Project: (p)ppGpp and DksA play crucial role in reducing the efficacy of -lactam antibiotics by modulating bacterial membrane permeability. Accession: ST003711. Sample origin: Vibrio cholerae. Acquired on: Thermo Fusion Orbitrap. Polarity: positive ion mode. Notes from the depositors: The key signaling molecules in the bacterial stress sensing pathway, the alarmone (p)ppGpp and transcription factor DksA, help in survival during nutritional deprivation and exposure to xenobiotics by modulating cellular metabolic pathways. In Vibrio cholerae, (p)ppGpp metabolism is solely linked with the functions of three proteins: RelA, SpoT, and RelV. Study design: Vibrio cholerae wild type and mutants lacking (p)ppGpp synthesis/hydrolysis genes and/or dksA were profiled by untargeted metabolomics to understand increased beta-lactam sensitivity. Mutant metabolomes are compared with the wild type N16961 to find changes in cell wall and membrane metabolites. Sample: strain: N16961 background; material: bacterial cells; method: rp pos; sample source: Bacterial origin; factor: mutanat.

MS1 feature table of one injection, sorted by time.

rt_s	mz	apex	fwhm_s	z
222	751.147	7.6e3	16	-
222	102.128	5.7e3	11	-
222	237.184	4.8e3	18	-
222	195.100	3.9e3	23	-
224	234.097	4.2e4	27	1
224	129.055	2.9e4	5	-
224	280.994	6.3e3	35	-
224	201.112	3.8e3	14	-
226	120.981	2.0e4	9	-
226	318.166	1.6e4	7	-
226	183.102	1.0e4	37	-
226	241.180	7.5e3	76	-
226	155.070	6.6e3	161	-
226	253.253	6.5e3	179	-
226	243.196	6.1e3	23	-
226	302.172	5.7e3	44	-
226	144.110	5.4e3	18	-
226	128.107	5.3e3	60	-
226	449.122	5.0e3	16	-
226	276.119	4.9e3	14	-
226	172.141	4.2e3	7	-
226	81.053	3.8e3	21	-
228	165.091	3.1e4	11	-
228	223.206	1.5e4	523	-
228	140.032	1.1e4	21	-
228	178.964	8.4e3	192	-
228	374.103	7.7e3	16	-
228	177.007	5.4e3	41	-
228	152.017	4.8e3	19	-
228	116.017	4.5e3	14	-
229	526.641	3.4e4	21	2
229	163.061	8.5e3	44	-
231	115.039	6.3e3	19	-
231	207.211	4.3e3	19	-
233	153.054	4.2e4	7	-
233	369.013	3.8e4	7	-
233	565.321	3.1e4	7	-
233	329.157	3.0e4	9	-
233	561.157	1.6e4	7	-
233	219.134	1.5e4	7	-
